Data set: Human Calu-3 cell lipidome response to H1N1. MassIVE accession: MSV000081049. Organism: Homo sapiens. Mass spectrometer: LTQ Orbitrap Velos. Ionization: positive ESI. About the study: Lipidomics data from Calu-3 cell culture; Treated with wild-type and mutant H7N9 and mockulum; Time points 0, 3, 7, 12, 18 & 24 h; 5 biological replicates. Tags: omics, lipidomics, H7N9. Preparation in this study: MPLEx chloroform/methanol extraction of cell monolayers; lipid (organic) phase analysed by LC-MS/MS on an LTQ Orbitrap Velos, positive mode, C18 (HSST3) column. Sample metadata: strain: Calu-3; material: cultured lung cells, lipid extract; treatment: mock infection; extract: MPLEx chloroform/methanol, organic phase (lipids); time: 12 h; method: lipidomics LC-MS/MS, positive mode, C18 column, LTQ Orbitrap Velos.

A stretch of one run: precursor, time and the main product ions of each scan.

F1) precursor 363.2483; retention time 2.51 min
ion at 247.0372, 100; ion at 99.1342, 21
ion at 265.1732, 20; ion at 345.2216, 20
ion at 149.0940, 19; ion at 336.8824, 12
ion at 217.0969, 6; ion at 327.0963, 4
ion at 346.1802, 3; ion at 289.1630, 3
ion at 278.1122, 3; ion at 319.1465, 3
ion at 317.3870, 3; ion at 245.2232, 3
ion at 233.1794, 2

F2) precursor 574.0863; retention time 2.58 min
ion at 136.0598, 100; ion at 348.0652, 15
ion at 428.0305, 14; ion at 97.0271, 9
ion at 232.0791, 3

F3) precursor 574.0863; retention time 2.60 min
ion at 348.0494, 100; ion at 524.0843, 67
ion at 542.1720, 48; ion at 463.1667, 6
ion at 400.9212, 6; ion at 556.2865, 6
ion at 136.0562, 5; ion at 428.0299, 4
ion at 232.0987, 4; ion at 529.2552, 4
ion at 462.0969, 3; ion at 513.1918, 3
ion at 557.3280, 2; ion at 541.5507, 2
ion at 525.0549, 2

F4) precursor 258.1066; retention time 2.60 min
ion at 104.1058, 100; ion at 258.1067, 49
ion at 184.0708, 25; ion at 124.9983, 17

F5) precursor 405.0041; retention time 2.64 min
ion at 306.9642, 100; ion at 387.1901, 59
ion at 274.8707, 58; ion at 292.9982, 52
ion at 388.1427, 18; ion at 96.9979, 18
ion at 386.2157, 18; ion at 369.0901, 15
ion at 395.8874, 15; ion at 276.0100, 8
ion at 349.1213, 8; ion at 311.2495, 8
ion at 209.0507, 7; ion at 285.2168, 6
ion at 330.0659, 6; ion at 359.1247, 6
ion at 360.2244, 6; ion at 347.3065, 6

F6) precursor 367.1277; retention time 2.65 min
ion at 160.0404, 100; ion at 217.0610, 43
ion at 335.1013, 27; ion at 220.0396, 17
ion at 90.0539, 9; ion at 234.0550, 8
ion at 208.0938, 8; ion at 176.0681, 7
ion at 116.0691, 7; ion at 114.0357, 6
ion at 200.0347, 6; ion at 317.0911, 5
ion at 232.0604, 5; ion at 203.0786, 4
ion at 367.1273, 4; ion at 91.0531, 3
ion at 172.0402, 2

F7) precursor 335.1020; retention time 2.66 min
ion at 335.1011, 100; ion at 160.0403, 50
ion at 176.0679, 33; ion at 217.0608, 17
ion at 189.0664, 7; ion at 91.0530, 5
ion at 114.0356, 5; ion at 220.0393, 4
ion at 289.0968, 4; ion at 317.0908, 2
ion at 98.9830, 2; ion at 159.0893, 2
ion at 128.0511, 2; ion at 173.0180, 1
ion at 203.0782, 1; ion at 116.0690, 1
ion at 261.0327, 1

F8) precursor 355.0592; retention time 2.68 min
ion at 260.9780, 100; ion at 336.3018, 8
ion at 262.0634, 8; ion at 308.7008, 4
ion at 337.1473, 3; ion at 208.9896, 2

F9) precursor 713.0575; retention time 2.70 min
ion at 694.5371, 100; ion at 695.4281, 96
ion at 657.3320, 27; ion at 696.4294, 26
ion at 656.3827, 23; ion at 446.0032, 18
ion at 681.3094, 18; ion at 655.3912, 17
ion at 651.6141, 16; ion at 703.6843, 16
ion at 498.8170, 16; ion at 676.6552, 14
ion at 689.2290, 13; ion at 653.6906, 13
ion at 680.4813, 12; ion at 584.3059, 12
ion at 633.1682, 11; ion at 594.3802, 11

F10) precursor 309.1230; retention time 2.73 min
ion at 174.0558, 100; ion at 309.1226, 71
ion at 128.0511, 25; ion at 263.1175, 22
ion at 177.0995, 17; ion at 136.0738, 12
ion at 146.0614, 5; ion at 100.0380, 3
ion at 292.0962, 2; ion at 191.0821, 2

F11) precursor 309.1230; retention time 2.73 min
ion at 173.9808, 100; ion at 263.0754, 79
ion at 292.0337, 22; ion at 290.9767, 12
ion at 177.0331, 5; ion at 191.0162, 4
ion at 127.9773, 4; ion at 145.9698, 2
ion at 274.0409, 2

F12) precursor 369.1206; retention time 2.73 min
ion at 162.0362, 100; ion at 219.0559, 41
ion at 160.0404, 29; ion at 337.0983, 25
ion at 161.0443, 18; ion at 90.0539, 15
ion at 222.0341, 14; ion at 116.0691, 9
ion at 218.0646, 9; ion at 217.0611, 9
ion at 208.0938, 7; ion at 236.0496, 7
ion at 176.0680, 6; ion at 116.0314, 6
ion at 202.0297, 5; ion at 91.0532, 5
ion at 203.0787, 5; ion at 234.0554, 5

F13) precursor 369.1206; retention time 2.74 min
ion at 161.9518, 100; ion at 159.9827, 26
ion at 337.0751, 26; ion at 208.0305, 20
ion at 160.9792, 20; ion at 234.0099, 6
ion at 210.1313, 6; ion at 351.1774, 4
ion at 209.0292, 3; ion at 336.3977, 2

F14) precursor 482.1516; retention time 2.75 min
ion at 465.2116, 100; ion at 426.1313, 69
ion at 425.1756, 57; ion at 464.2599, 33
ion at 148.0268, 27; ion at 473.5715, 12
ion at 463.2814, 12; ion at 353.1466, 11
ion at 322.2740, 10; ion at 447.1550, 8
ion at 334.9380, 8; ion at 450.1584, 7
ion at 323.1266, 7; ion at 437.3090, 7
ion at 427.2541, 7; ion at 436.2550, 5
ion at 419.2693, 5; ion at 438.2743, 5

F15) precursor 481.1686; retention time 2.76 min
ion at 425.1060, 100; ion at 481.1678, 46
ion at 195.0385, 31; ion at 245.0894, 10
ion at 369.0437, 7; ion at 369.1761, 6
ion at 395.0955, 6; ion at 322.1715, 6
ion at 181.0234, 6; ion at 451.1564, 6
ion at 165.0289, 6; ion at 313.1146, 6
ion at 114.0897, 6; ion at 160.0401, 4
ion at 116.0695, 3; ion at 250.9454, 3
ion at 124.0914, 2; ion at 230.9741, 2

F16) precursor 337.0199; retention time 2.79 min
ion at 219.0078, 100; ion at 319.2728, 82
ion at 288.1767, 41; ion at 163.0065, 37
ion at 141.0689, 36; ion at 175.0161, 30
ion at 83.0895, 26; ion at 218.0325, 26
ion at 162.0021, 22; ion at 226.9698, 21
ion at 150.9777, 20; ion at 239.0855, 18
ion at 221.9740, 18; ion at 255.0872, 14
ion at 204.1462, 11; ion at 308.1906, 10
ion at 326.1875, 9; ion at 176.0844, 9

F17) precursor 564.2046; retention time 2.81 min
ion at 547.3362, 100; ion at 546.3243, 32
ion at 115.9900, 24; ion at 449.1440, 21
ion at 519.2696, 18; ion at 545.5978, 13
ion at 501.1546, 7; ion at 433.3762, 7
ion at 528.2150, 7; ion at 520.5579, 6
ion at 508.1973, 6; ion at 529.4880, 6
ion at 532.2898, 5; ion at 453.4085, 5
ion at 398.9088, 4; ion at 502.7733, 4
ion at 487.1651, 4; ion at 503.5139, 3

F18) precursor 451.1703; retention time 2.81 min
ion at 395.0949, 100; ion at 331.1255, 97
ion at 387.1873, 52; ion at 244.9936, 47
ion at 433.1474, 46; ion at 377.0860, 40
ion at 199.0335, 40; ion at 165.0287, 18
ion at 339.0280, 16; ion at 394.0833, 10
ion at 181.0230, 8; ion at 338.0222, 7
ion at 262.9924, 7; ion at 117.0082, 7
ion at 321.0241, 7; ion at 369.1772, 7
ion at 147.0185, 7; ion at 260.9883, 6

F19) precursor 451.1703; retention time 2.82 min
ion at 395.0760, 100; ion at 433.1357, 21
ion at 387.1541, 20; ion at 394.0692, 14
ion at 244.9484, 7; ion at 115.9627, 3

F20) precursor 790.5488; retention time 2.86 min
ion at 605.5544, 100; ion at 772.4698, 23
ion at 773.4199, 9; ion at 781.4171, 8
ion at 455.4550, 7; ion at 746.4489, 5
ion at 692.7694, 5; ion at 431.2101, 4
ion at 774.1785, 4; ion at 493.6880, 4
ion at 727.4521, 4; ion at 508.4478, 4
ion at 756.4366, 3; ion at 755.5677, 3
ion at 397.2371, 3; ion at 647.8109, 3
ion at 644.5044, 3; ion at 777.3295, 3

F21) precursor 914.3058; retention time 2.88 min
ion at 896.6210, 100; ion at 895.8203, 42
ion at 900.1299, 25; ion at 897.4570, 20
ion at 905.6489, 18; ion at 900.8954, 14
ion at 817.9482, 14; ion at 711.6202, 14
ion at 673.5361, 13; ion at 778.6960, 13
ion at 814.9672, 11; ion at 789.1139, 10
ion at 784.8793, 10; ion at 595.4572, 10
ion at 637.4645, 10; ion at 863.7051, 9
ion at 886.6362, 9; ion at 574.7087, 8

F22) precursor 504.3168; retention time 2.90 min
ion at 458.6701, 100; ion at 375.1667, 95
ion at 431.2278, 66; ion at 108.0429, 45
ion at 468.6662, 41; ion at 487.2891, 16
ion at 369.7393, 13; ion at 367.7406, 11
ion at 189.8776, 9; ion at 379.7351, 7
ion at 319.1048, 7; ion at 187.8794, 6
ion at 217.0964, 6; ion at 171.8675, 6
ion at 457.6739, 6; ion at 114.0900, 6
ion at 440.6584, 6; ion at 448.1737, 5

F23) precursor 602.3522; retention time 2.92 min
ion at 584.3738, 100; ion at 560.8063, 41
ion at 585.7365, 34; ion at 465.1469, 32
ion at 566.5643, 27; ion at 574.7243, 22
ion at 557.8087, 22; ion at 546.0222, 22
ion at 593.0554, 21; ion at 487.1623, 20
ion at 540.2719, 15; ion at 314.8314, 14
ion at 408.3725, 13; ion at 528.3990, 11
ion at 467.3181, 10; ion at 430.2682, 10
ion at 468.2878, 9; ion at 570.5322, 9

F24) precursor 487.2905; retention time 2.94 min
ion at 375.1665, 100; ion at 319.1046, 19
ion at 431.2277, 15; ion at 367.7409, 7
ion at 419.7715, 4; ion at 377.7367, 3
ion at 392.7605, 2; ion at 437.7823, 2

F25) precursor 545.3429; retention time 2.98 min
ion at 527.4180, 100; ion at 528.3025, 42
ion at 499.4344, 15; ion at 529.7003, 12
ion at 430.2499, 11; ion at 500.3831, 11
ion at 482.4166, 10; ion at 510.3250, 7
ion at 501.4752, 7; ion at 517.4133, 7
ion at 489.1966, 6; ion at 427.2988, 6
ion at 513.3851, 5; ion at 469.3116, 5
ion at 503.2800, 5; ion at 487.4382, 5
ion at 338.1385, 5; ion at 537.0977, 5

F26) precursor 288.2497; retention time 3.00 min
ion at 106.0848, 100; ion at 227.1970, 35
ion at 288.2492, 30; ion at 270.2386, 5

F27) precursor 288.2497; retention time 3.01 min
ion at 106.0265, 100; ion at 227.1320, 37
ion at 270.1860, 15; ion at 88.0768, 10
ion at 271.1345, 3

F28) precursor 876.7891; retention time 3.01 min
ion at 577.5098, 100; ion at 603.5254, 48
ion at 265.2487, 16; ion at 95.0843, 14
ion at 109.0997, 10; ion at 121.0994, 8
ion at 123.1151, 8; ion at 135.1148, 8
ion at 97.1000, 7; ion at 575.4964, 6
ion at 239.2333, 6; ion at 247.2386, 5
ion at 149.1302, 4; ion at 111.1151, 4
ion at 339.2847, 4; ion at 137.1305, 3
ion at 579.5261, 3; ion at 605.5404, 3

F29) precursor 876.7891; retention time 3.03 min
ion at 577.5624, 100; ion at 603.5609, 38
ion at 859.7825, 16; ion at 575.5464, 5
ion at 605.6398, 4; ion at 579.6128, 4
ion at 549.6406, 2

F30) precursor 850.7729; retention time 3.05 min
ion at 577.5029, 100; ion at 551.5272, 90
ion at 833.6500, 19; ion at 549.5066, 13
ion at 665.4547, 12; ion at 605.6859, 8
ion at 579.6206, 6; ion at 578.8062, 4
ion at 832.6705, 4; ion at 814.5228, 4
ion at 817.6749, 4; ion at 550.5214, 3
ion at 523.5959, 3; ion at 821.1735, 2
ion at 552.4647, 2

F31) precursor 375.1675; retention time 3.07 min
ion at 319.1046, 100; ion at 243.0842, 51
ion at 357.1143, 48; ion at 263.0431, 41
ion at 270.2387, 36; ion at 135.0786, 18
ion at 267.8720, 14; ion at 285.0941, 11
ion at 195.0386, 9; ion at 316.1139, 8
ion at 339.1042, 8; ion at 97.0272, 7
ion at 179.0678, 7; ion at 112.9981, 6
ion at 165.0283, 5; ion at 115.0373, 5
ion at 181.0231, 4; ion at 213.0486, 4

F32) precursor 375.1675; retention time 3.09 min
ion at 357.1473, 100; ion at 375.1624, 38
ion at 319.0903, 30; ion at 316.1274, 29
ion at 270.2298, 23; ion at 358.1817, 16
ion at 233.0503, 10; ion at 315.3682, 9
ion at 195.1192, 9; ion at 345.1299, 9
ion at 243.1432, 9; ion at 339.2485, 5
ion at 343.2013, 5; ion at 285.1240, 4
ion at 329.2323, 4; ion at 308.1735, 4
ion at 303.3487, 3; ion at 213.1703, 3

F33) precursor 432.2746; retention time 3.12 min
ion at 133.0842, 100; ion at 177.1095, 25
ion at 415.2481, 10; ion at 221.1350, 3
ion at 131.0686, 3; ion at 371.2242, 2
ion at 98.9828, 2

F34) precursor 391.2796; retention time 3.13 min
ion at 149.0213, 100; ion at 374.0434, 11
ion at 167.0316, 7; ion at 114.0897, 6
ion at 169.9834, 5; ion at 124.0926, 4

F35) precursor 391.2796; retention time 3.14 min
ion at 279.1339, 100; ion at 148.9928, 86
ion at 309.0012, 60; ion at 374.1347, 54
ion at 373.1713, 53; ion at 331.0463, 32
ion at 382.1271, 29; ion at 260.9481, 24
ion at 113.0914, 23; ion at 333.2071, 22
ion at 211.0714, 15; ion at 347.2584, 13
ion at 166.9724, 12; ion at 349.0894, 11
ion at 355.3652, 10; ion at 345.2099, 9
ion at 359.0436, 9; ion at 303.2388, 8

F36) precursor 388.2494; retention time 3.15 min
ion at 133.0840, 100; ion at 177.1094, 25
ion at 371.2220, 18; ion at 327.1963, 4
ion at 283.1711, 3; ion at 221.1350, 3
ion at 131.0685, 2

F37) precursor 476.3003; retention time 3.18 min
ion at 459.2669, 100; ion at 394.9987, 14
ion at 394.0798, 9; ion at 312.1093, 6
ion at 122.9824, 5; ion at 329.0097, 4
ion at 392.9262, 4; ion at 460.0858, 4
ion at 361.0840, 4; ion at 313.0636, 4
ion at 445.2630, 4; ion at 388.2120, 3
ion at 416.1677, 3; ion at 328.4011, 3
ion at 439.3938, 2

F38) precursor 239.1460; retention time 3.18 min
ion at 133.0841, 100; ion at 104.9910, 81
ion at 90.9756, 12; ion at 196.0034, 10
ion at 177.1090, 10; ion at 207.0960, 9
ion at 171.0190, 9; ion at 181.0802, 7
ion at 151.0939, 6; ion at 207.0605, 5
ion at 156.9835, 5; ion at 195.0610, 5
ion at 221.1469, 4; ion at 135.9434, 4
ion at 91.9432, 3; ion at 123.9645, 3
ion at 230.7571, 3

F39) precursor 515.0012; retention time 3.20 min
ion at 186.9926, 100; ion at 268.9944, 55
ion at 104.9909, 36

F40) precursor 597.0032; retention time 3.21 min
ion at 186.9925, 100; ion at 268.9943, 91
ion at 104.9909, 32

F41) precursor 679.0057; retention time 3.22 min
ion at 268.9943, 100; ion at 186.9925, 42
ion at 104.9908, 11

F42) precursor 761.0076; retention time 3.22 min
ion at 186.9927, 100; ion at 268.9946, 77
ion at 104.9910, 36

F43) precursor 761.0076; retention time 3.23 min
ion at 597.0402, 100; ion at 678.9935, 43
ion at 515.0306, 15; ion at 596.0997, 5
ion at 432.9981, 4

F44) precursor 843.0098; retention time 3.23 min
ion at 679.0168, 100; ion at 760.9965, 43
ion at 515.0480, 27; ion at 597.1301, 6
ion at 677.8011, 3

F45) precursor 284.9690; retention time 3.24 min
ion at 120.9646, 100; ion at 104.9909, 23
ion at 202.9663, 11; ion at 186.9926, 4
ion at 268.9928, 2

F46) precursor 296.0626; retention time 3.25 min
ion at 104.1057, 100; ion at 236.9890, 68
ion at 296.0618, 68; ion at 214.0031, 20
ion at 160.0324, 2

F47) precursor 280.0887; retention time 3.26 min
ion at 221.0153, 100; ion at 280.0880, 58
ion at 104.1057, 40

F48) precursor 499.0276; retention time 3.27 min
ion at 186.9925, 100; ion at 104.9909, 89
ion at 171.0191, 19; ion at 268.9938, 14
ion at 128.9516, 7; ion at 144.9253, 6
ion at 253.0214, 6

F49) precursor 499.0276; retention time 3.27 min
ion at 416.9704, 100; ion at 334.9997, 10
ion at 350.9348, 10; ion at 433.0388, 6
ion at 269.0126, 4; ion at 401.0674, 3
ion at 439.1582, 3

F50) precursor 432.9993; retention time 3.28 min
ion at 186.9926, 100; ion at 104.9910, 100
ion at 187.9957, 57; ion at 105.9942, 24
ion at 128.9517, 13; ion at 269.9986, 10
ion at 268.9949, 8; ion at 98.9829, 7
ion at 134.0175, 5; ion at 269.9658, 4
ion at 144.9264, 3; ion at 318.0385, 3
ion at 322.6693, 2; ion at 324.0247, 2
ion at 162.1502, 2

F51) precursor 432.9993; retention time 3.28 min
ion at 269.9575, 100; ion at 268.9717, 57
ion at 351.9373, 31; ion at 286.0294, 7
ion at 323.0237, 6; ion at 323.9273, 6
ion at 351.0887, 5; ion at 298.0741, 4
ion at 285.1092, 4; ion at 335.9278, 3
ion at 320.9821, 3; ion at 322.0694, 3
ion at 390.0539, 2; ion at 280.1773, 2

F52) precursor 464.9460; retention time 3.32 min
ion at 300.8483, 100; ion at 382.9422, 31
ion at 296.0566, 30; ion at 420.9880, 21
ion at 284.9780, 11; ion at 366.9706, 10
ion at 296.9666, 8; ion at 405.1861, 3
ion at 281.0748, 3; ion at 218.8791, 3
ion at 407.0637, 3; ion at 280.0463, 3
ion at 336.1430, 3; ion at 345.2524, 2
ion at 447.1897, 2

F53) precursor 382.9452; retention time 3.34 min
ion at 300.8954, 100; ion at 284.9293, 34
ion at 218.9130, 29; ion at 338.9989, 8
ion at 324.1045, 4; ion at 325.0611, 2

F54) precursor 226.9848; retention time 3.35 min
ion at 144.9827, 100; ion at 104.9906, 10
ion at 191.1756, 8; ion at 181.0583, 7
ion at 195.0972, 7; ion at 109.0996, 6
ion at 146.9219, 6; ion at 209.1867, 6
ion at 138.0401, 5; ion at 215.2308, 5
ion at 145.0587, 4; ion at 129.0268, 4

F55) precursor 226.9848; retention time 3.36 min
ion at 209.1402, 100; ion at 144.9249, 82
ion at 191.1966, 24; ion at 195.1150, 19
ion at 181.1598, 15; ion at 210.0260, 9
ion at 165.0677, 8; ion at 115.1197, 6
ion at 94.9662, 6; ion at 169.0879, 6
ion at 121.0499, 6; ion at 194.2158, 5
ion at 156.0311, 4; ion at 181.9396, 3
ion at 113.0780, 3; ion at 199.0898, 3
ion at 167.0324, 3; ion at 129.1498, 3

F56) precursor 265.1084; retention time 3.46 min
ion at 122.0208, 100; ion at 144.0267, 51
ion at 247.2444, 22; ion at 180.0707, 3

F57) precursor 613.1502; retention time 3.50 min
ion at 484.1133, 100; ion at 355.0388, 22
ion at 595.1606, 13; ion at 538.2346, 2

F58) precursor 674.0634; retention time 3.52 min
ion at 277.0077, 100; ion at 323.0146, 97
ion at 368.9997, 29; ion at 222.9323, 21
ion at 279.0231, 17; ion at 322.9812, 14
ion at 295.0180, 12; ion at 219.9745, 12
ion at 305.9683, 12; ion at 249.0128, 11
ion at 162.9903, 11; ion at 324.0023, 10
ion at 251.0287, 10; ion at 192.9637, 8
ion at 235.9816, 7; ion at 370.0080, 6
ion at 266.9857, 6; ion at 306.9765, 5

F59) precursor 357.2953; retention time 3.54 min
ion at 115.0374, 100; ion at 287.0030, 52
ion at 200.9721, 30; ion at 188.8935, 15
ion at 285.0066, 14; ion at 180.8918, 10
ion at 286.0083, 9; ion at 268.9900, 8
ion at 216.9452, 7; ion at 266.2297, 7
ion at 117.8836, 6; ion at 199.9889, 6
ion at 191.8118, 6; ion at 124.9788, 6
ion at 226.1330, 5

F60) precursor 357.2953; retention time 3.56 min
ion at 245.0885, 100; ion at 114.9977, 29
ion at 227.0983, 24; ion at 132.9615, 11
ion at 113.1148, 10; ion at 339.1348, 8
ion at 340.0343, 7; ion at 184.0593, 5
ion at 301.1504, 4; ion at 228.0362, 3
ion at 182.0108, 3; ion at 285.9156, 3
ion at 348.7778, 3; ion at 341.0012, 2
ion at 216.9884, 2

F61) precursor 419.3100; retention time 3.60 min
ion at 275.1025, 100; ion at 127.0256, 41
ion at 293.1684, 38; ion at 401.0953, 26
ion at 360.0304, 23; ion at 149.0043, 12
ion at 410.7533, 6; ion at 402.0927, 6
ion at 361.0140, 6; ion at 374.9633, 4
ion at 356.9530, 4; ion at 206.9785, 4
ion at 375.9963, 3; ion at 309.0457, 3
ion at 379.0963, 2; ion at 364.3463, 2
ion at 205.9904, 2; ion at 294.1832, 2

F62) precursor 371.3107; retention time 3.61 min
ion at 285.0056, 100; ion at 111.0425, 77
ion at 129.0529, 67; ion at 355.0645, 44
ion at 133.0840, 40; ion at 101.0584, 35
ion at 266.9956, 13; ion at 158.0414, 12
ion at 120.9643, 11; ion at 147.0627, 9
ion at 180.9016, 8; ion at 180.8921, 7
ion at 281.0463, 7; ion at 180.0003, 6
ion at 119.0090, 6; ion at 329.8314, 5
ion at 159.0457, 5; ion at 144.9247, 5

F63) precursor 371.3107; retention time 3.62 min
ion at 355.0697, 100; ion at 259.1039, 58
ion at 241.1243, 19; ion at 147.0419, 12
ion at 128.9732, 10; ion at 354.3900, 6
ion at 353.2164, 4; ion at 362.3905, 4
ion at 177.1014, 3; ion at 356.0182, 3
ion at 326.9848, 3; ion at 133.0318, 2

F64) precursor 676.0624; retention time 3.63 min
ion at 325.0125, 100; ion at 279.0056, 96
ion at 370.9980, 30; ion at 277.0076, 26
ion at 323.0145, 23; ion at 224.9303, 21
ion at 281.0215, 17; ion at 221.9728, 14
ion at 251.0115, 12; ion at 297.0157, 11
ion at 324.9827, 11; ion at 307.9658, 11
ion at 326.0011, 10; ion at 253.0260, 10
ion at 194.9616, 8; ion at 164.9883, 7
ion at 237.9797, 7; ion at 142.0298, 7

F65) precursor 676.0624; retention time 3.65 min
ion at 370.9238, 100; ion at 324.8946, 17
ion at 368.9294, 11; ion at 372.0300, 6
ion at 658.2546, 6; ion at 547.0239, 5
ion at 326.0084, 5; ion at 370.0900, 4
ion at 659.3893, 4; ion at 261.9074, 2
ion at 632.2858, 2; ion at 278.9414, 2
ion at 600.3542, 2

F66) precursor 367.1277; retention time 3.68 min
ion at 159.9657, 100; ion at 208.0310, 23
ion at 335.0909, 17; ion at 232.0152, 6
ion at 358.2163, 4; ion at 349.2176, 3
ion at 113.9962, 3; ion at 309.0356, 2

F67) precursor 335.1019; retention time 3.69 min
ion at 160.0402, 100; ion at 335.0995, 88
ion at 176.0679, 62; ion at 217.0606, 46
ion at 189.0663, 20; ion at 216.1278, 13
ion at 215.1242, 11; ion at 303.1373, 10
ion at 91.0531, 10; ion at 220.0388, 10
ion at 114.0355, 8; ion at 317.0922, 6
ion at 116.0690, 3; ion at 289.1751, 3
ion at 289.0964, 3

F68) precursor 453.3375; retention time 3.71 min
ion at 453.3371, 100; ion at 435.3267, 50
ion at 322.2444, 7; ion at 340.2546, 3
ion at 209.1616, 2

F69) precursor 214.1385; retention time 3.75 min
ion at 196.1257, 100; ion at 158.0214, 47
ion at 197.1148, 27; ion at 182.1558, 20
ion at 144.0290, 13; ion at 178.8402, 9
ion at 160.1747, 7; ion at 172.8917, 7
ion at 186.0587, 6; ion at 132.1011, 5
ion at 171.0253, 5; ion at 150.1712, 5
ion at 142.0887, 5; ion at 88.0885, 5
ion at 143.0617, 5; ion at 154.0053, 4
ion at 167.0335, 4; ion at 114.1200, 3

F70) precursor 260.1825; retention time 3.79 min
ion at 201.0598, 100; ion at 242.2451, 25
ion at 85.0589, 14; ion at 171.1172, 6
ion at 243.1041, 6; ion at 144.1516, 5
ion at 228.0751, 4; ion at 99.1275, 3

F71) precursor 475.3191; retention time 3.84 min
ion at 458.1346, 100; ion at 457.2122, 92
ion at 210.0645, 62; ion at 417.1534, 33
ion at 387.1682, 31; ion at 249.1203, 31
ion at 467.0339, 29; ion at 313.1353, 28
ion at 391.0921, 25; ion at 401.2342, 24
ion at 434.0956, 19; ion at 357.2360, 19
ion at 431.3094, 18; ion at 347.2518, 17
ion at 415.1614, 16; ion at 344.0789, 15
ion at 418.2214, 15; ion at 377.1169, 14

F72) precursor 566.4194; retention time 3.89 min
ion at 566.4191, 100; ion at 548.4093, 48
ion at 210.0471, 17; ion at 191.0374, 16
ion at 435.3286, 7; ion at 322.2466, 6
ion at 549.4081, 5; ion at 453.3413, 5
ion at 226.0416, 4; ion at 184.0721, 3
ion at 176.0632, 3; ion at 226.0210, 3
ion at 128.9523, 3; ion at 114.0899, 3
ion at 167.0185, 2; ion at 376.2518, 2
ion at 419.1218, 2

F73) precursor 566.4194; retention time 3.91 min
ion at 548.4157, 100; ion at 549.3691, 69
ion at 379.1444, 14; ion at 437.1116, 12
ion at 557.5945, 11; ion at 435.2390, 11
ion at 531.2626, 11; ion at 481.4019, 10
ion at 413.1260, 10; ion at 530.4533, 9
ion at 465.2190, 9; ion at 522.1836, 9
ion at 438.2509, 9; ion at 502.9860, 9
ion at 551.5278, 9; ion at 562.1945, 9
ion at 536.1431, 8; ion at 467.5025, 8

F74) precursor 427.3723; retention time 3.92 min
ion at 111.0425, 100; ion at 129.0529, 68
ion at 101.0584, 48; ion at 136.0598, 41
ion at 147.0627, 8; ion at 348.0650, 8
ion at 269.2067, 7; ion at 318.8537, 5
ion at 210.0471, 4; ion at 259.0179, 4
ion at 130.0465, 3; ion at 128.9524, 3
ion at 177.0305, 3; ion at 309.3642, 3
ion at 328.8316, 3; ion at 95.0153, 2
ion at 191.8360, 2; ion at 378.1305, 2
